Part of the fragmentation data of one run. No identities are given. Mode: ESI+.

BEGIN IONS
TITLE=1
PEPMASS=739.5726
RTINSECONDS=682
226.9473 27
260.1367 26
280.1508 28
288.1246 28
290.1415 49
308.1490 100
309.1623 65
327.1740 26
438.2844 30
575.4406 78
576.4240 31
701.4389 29
736.4687 47
737.4766 38
END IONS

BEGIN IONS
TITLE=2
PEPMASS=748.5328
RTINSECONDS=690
246.1543 13
253.1008 14
311.2465 14
562.9009 13
666.5142 14
667.5258 13
688.5212 29
702.4006 37
744.5420 31
744.6404 13
745.5464 25
746.5493 27
746.6242 13
748.5265 100
END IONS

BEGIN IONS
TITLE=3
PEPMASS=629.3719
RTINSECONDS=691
158.9630 28
162.0582 15
170.9015 15
175.0665 15
189.0714 22
226.9499 24
244.8359 16
245.8572 18
253.0471 18
282.9735 15
320.1925 17
470.3624 16
618.7916 16
629.3766 100
END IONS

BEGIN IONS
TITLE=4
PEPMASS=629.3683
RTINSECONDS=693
90.9782 6
107.0839 7
158.9397 6
162.0550 6
176.0636 11
213.0076 6
226.9529 6
275.2113 7
279.8843 6
439.2261 7
464.0227 8
591.1551 6
627.5283 10
629.3693 100
END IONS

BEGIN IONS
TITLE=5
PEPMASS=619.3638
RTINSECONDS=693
158.9572 26
161.0847 16
164.9528 17
195.1017 20
233.0815 18
267.1874 16
439.1970 16
497.0102 16
532.4277 15
583.3797 17
616.5215 17
616.5709 21
617.4030 28
619.3610 100
END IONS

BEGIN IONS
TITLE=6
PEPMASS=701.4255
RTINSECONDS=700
87.0458 12
157.1358 13
158.9552 17
176.0647 12
196.1672 14
226.9493 32
242.2143 12
280.9471 12
357.1732 13
362.9265 16
698.9670 19
699.4434 25
699.5517 16
701.4282 100
END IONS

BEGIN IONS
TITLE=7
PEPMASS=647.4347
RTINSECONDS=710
215.1468 7
247.0750 6
267.1273 6
284.1626 6
376.2375 6
439.0206 5
479.3306 6
525.3538 6
541.5106 8
608.4193 100
609.4265 57
610.4373 6
645.4902 10
647.4393 22
END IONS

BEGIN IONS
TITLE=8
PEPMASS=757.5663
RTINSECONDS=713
157.1215 20
175.1383 13
255.1553 12
261.1633 14
278.9990 14
374.0930 16
386.7602 15
582.3855 15
645.4389 16
670.9776 13
671.8172 13
753.5167 15
754.7669 15
757.5706 100
END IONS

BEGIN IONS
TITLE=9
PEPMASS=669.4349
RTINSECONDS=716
182.0581 17
226.9527 56
251.2764 17
311.0059 20
312.0393 30
319.2153 20
322.9413 18
352.8962 17
380.2773 17
532.9946 17
535.4213 27
587.4420 20
635.9104 19
669.4395 100
END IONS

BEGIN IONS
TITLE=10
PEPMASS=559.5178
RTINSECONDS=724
90.9777 26
142.9370 25
216.9269 28
221.2668 23
265.9950 26
305.1496 25
367.2195 25
385.1747 23
425.3094 26
457.2712 23
494.0049 28
515.3292 27
557.4407 26
559.5167 100
END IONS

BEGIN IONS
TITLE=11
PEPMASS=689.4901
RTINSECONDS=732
133.0797 17
216.9208 20
226.9504 18
227.9442 11
259.9065 10
577.3661 29
577.4523 11
578.3774 26
619.3819 11
673.6832 10
686.4366 14
687.4762 12
687.5318 15
689.4875 100
END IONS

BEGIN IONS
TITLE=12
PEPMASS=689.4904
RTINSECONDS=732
150.9251 12
162.0417 12
176.0577 11
179.1845 11
216.9242 16
218.9167 17
287.0422 11
352.9454 15
519.3240 12
577.3721 23
578.3677 18
667.4321 12
686.4462 11
689.4957 100
END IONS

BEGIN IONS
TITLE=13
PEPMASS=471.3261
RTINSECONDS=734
81.0701 12
123.1363 12
134.0147 15
176.0607 12
193.1127 11
216.9190 13
270.9861 12
276.7729 14
312.2897 13
336.9819 14
423.3480 15
469.3478 13
469.3784 19
471.3264 100
END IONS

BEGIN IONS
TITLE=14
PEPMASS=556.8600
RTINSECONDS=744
82.9467 90
90.9791 90
130.9931 85
156.9448 77
162.0496 97
162.9737 77
176.0656 100
217.9174 84
283.2892 93
284.8094 75
441.2568 96
517.2709 91
527.4985 81
554.3500 94
END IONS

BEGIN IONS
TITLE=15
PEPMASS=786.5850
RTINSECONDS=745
200.1190 9
216.9203 9
226.9481 16
243.9424 9
336.8021 10
430.9109 12
461.3102 9
506.3325 10
582.9271 10
674.1321 10
674.4649 10
784.0229 11
784.5722 26
786.5862 100
END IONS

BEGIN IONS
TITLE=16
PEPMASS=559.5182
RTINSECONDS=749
82.9484 16
135.0002 18
162.0473 13
177.0717 13
216.9230 18
218.0668 12
224.8829 11
226.9473 23
258.1010 13
357.1482 12
358.1482 12
515.3218 21
557.4989 21
559.5193 100
END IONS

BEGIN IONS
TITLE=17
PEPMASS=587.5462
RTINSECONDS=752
80.9452 16
162.9931 14
176.0830 14
216.9192 17
218.9114 25
226.9487 21
246.9865 14
249.9226 15
250.8128 13
302.0894 13
519.2610 14
584.6108 15
585.5322 15
587.5489 100
END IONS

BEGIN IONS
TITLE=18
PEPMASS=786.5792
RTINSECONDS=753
87.0422 13
175.1290 11
193.2015 11
200.9539 12
218.9205 12
226.9478 18
268.8864 13
319.0611 11
358.2136 12
371.2429 11
505.9940 11
675.4501 15
784.5638 44
786.5824 100
END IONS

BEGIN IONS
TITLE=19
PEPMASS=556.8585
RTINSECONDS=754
87.0437 35
109.0990 19
158.9637 20
167.9201 18
216.9222 28
218.9190 20
226.9488 100
270.9669 19
352.8869 35
447.1190 19
530.8234 18
553.2416 17
553.8387 20
554.3707 18
END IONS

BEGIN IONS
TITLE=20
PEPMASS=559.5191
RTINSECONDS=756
125.0244 11
134.0139 12
158.9620 25
162.0521 15
172.0271 13
226.9497 20
230.9792 12
283.2696 12
284.8141 13
310.0910 12
516.3455 13
543.9532 11
557.3788 13
559.5187 100
END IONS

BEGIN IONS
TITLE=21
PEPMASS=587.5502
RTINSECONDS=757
76.9664 14
90.9767 12
99.0421 13
123.9465 12
158.9664 23
162.9969 13
175.0387 13
176.0631 20
216.9251 23
226.9574 13
314.2708 12
322.9787 15
585.4415 13
587.5552 100
END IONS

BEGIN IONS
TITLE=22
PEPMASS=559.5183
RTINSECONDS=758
90.9733 13
139.0681 16
158.9638 49
162.9966 14
176.0339 13
183.0644 16
216.9209 30
277.1660 15
286.0698 13
307.1219 14
357.1450 22
387.7621 13
557.5005 15
559.5187 100
END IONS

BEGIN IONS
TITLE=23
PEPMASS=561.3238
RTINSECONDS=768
96.9184 14
158.9755 16
226.9501 13
233.0795 11
278.1422 13
281.2932 13
282.9637 16
355.1778 12
457.2823 15
515.3210 13
518.3367 12
559.3809 69
559.5159 50
561.3237 100
END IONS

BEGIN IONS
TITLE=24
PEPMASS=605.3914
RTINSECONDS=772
139.0694 13
200.9530 11
311.0216 15
321.8744 10
328.6794 10
463.8765 12
471.3565 11
517.5017 14
537.3976 100
538.4048 46
539.3983 12
561.3982 17
603.4122 27
605.3895 18
END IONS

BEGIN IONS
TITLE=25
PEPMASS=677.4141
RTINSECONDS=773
118.0886 16
226.1801 19
265.1443 16
271.1864 18
273.2363 21
338.2397 14
371.1634 21
438.2699 14
537.3880 57
538.3992 39
539.3975 17
606.5255 15
675.5751 16
677.4139 100
END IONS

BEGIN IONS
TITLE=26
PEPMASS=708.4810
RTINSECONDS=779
304.1374 19
495.2468 65
496.2447 14
551.3026 93
552.3038 38
553.3104 17
607.3642 100
608.1163 14
608.3681 37
663.4220 82
664.4288 50
665.4268 20
705.4877 21
706.4226 15
END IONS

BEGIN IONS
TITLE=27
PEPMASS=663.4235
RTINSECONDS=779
209.1239 15
209.2044 16
233.1637 16
439.1846 16
441.1907 16
495.2465 100
510.5380 28
537.3705 23
538.3666 20
551.2993 50
552.3118 36
607.3607 26
609.3817 17
663.4328 24
END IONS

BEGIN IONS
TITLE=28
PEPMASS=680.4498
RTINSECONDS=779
439.1854 26
495.2414 100
496.2478 40
551.3002 80
552.3069 40
553.3343 13
607.3644 53
608.3656 39
609.3734 22
663.4238 68
664.4235 52
665.4283 19
677.3772 22
678.3892 13
END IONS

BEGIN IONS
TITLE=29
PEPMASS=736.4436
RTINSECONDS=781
90.9632 55
176.0384 65
215.1188 56
226.9201 87
258.1247 60
324.8529 53
467.1391 59
549.6999 54
607.3179 65
663.3575 96
663.4053 78
733.3807 66
734.3981 54
734.4575 100
END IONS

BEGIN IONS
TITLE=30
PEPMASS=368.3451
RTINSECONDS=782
123.0930 7
169.0794 6
172.9864 7
176.0329 7
239.9683 8
267.1052 5
284.2887 6
324.2539 12
325.2563 9
326.8270 3
349.2562 6
366.6673 7
368.3433 100
END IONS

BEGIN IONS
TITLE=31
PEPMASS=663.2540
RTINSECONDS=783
341.0910 4
383.0257 10
439.0685 41
440.0702 8
495.1176 100
496.1201 50
497.1198 7
551.1610 79
552.1646 20
553.1698 7
607.2067 43
608.2094 19
609.2132 8
663.2524 11
END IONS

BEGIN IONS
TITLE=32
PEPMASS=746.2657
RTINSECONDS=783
83.0355 19
86.0700 21
90.9513 18
336.8314 23
496.1133 28
551.1623 100
552.1586 18
553.1616 19
607.2057 62
608.2120 64
663.2546 69
664.2596 54
665.2440 25
685.2310 42
END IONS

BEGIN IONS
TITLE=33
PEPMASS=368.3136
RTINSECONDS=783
107.9341 10
160.0271 8
161.9943 10
175.0113 8
177.0101 8
184.8324 6
291.3284 6
323.1797 4
324.2384 15
324.2741 9
325.2341 7
349.2021 10
368.3119 100
END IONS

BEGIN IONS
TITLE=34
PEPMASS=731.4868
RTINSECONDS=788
685.4291 10
686.4354 100
687.4399 57
688.4423 21
689.4390 4
END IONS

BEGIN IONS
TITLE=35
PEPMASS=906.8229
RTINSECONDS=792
158.9611 30
226.9488 100
242.2836 36
294.9384 20
352.8996 12
362.9271 32
430.9123 71
498.8985 35
566.8978 32
602.9562 13
607.3889 16
634.8892 16
663.4643 17
702.8513 13
END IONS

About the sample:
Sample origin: Stenotrophomonas maltophilia
Acquired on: maXis
Preparation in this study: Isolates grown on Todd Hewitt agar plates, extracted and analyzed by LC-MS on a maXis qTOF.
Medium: Todd Hewitt agar
Material: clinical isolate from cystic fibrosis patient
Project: CF Strains Todd Hewitt Agar
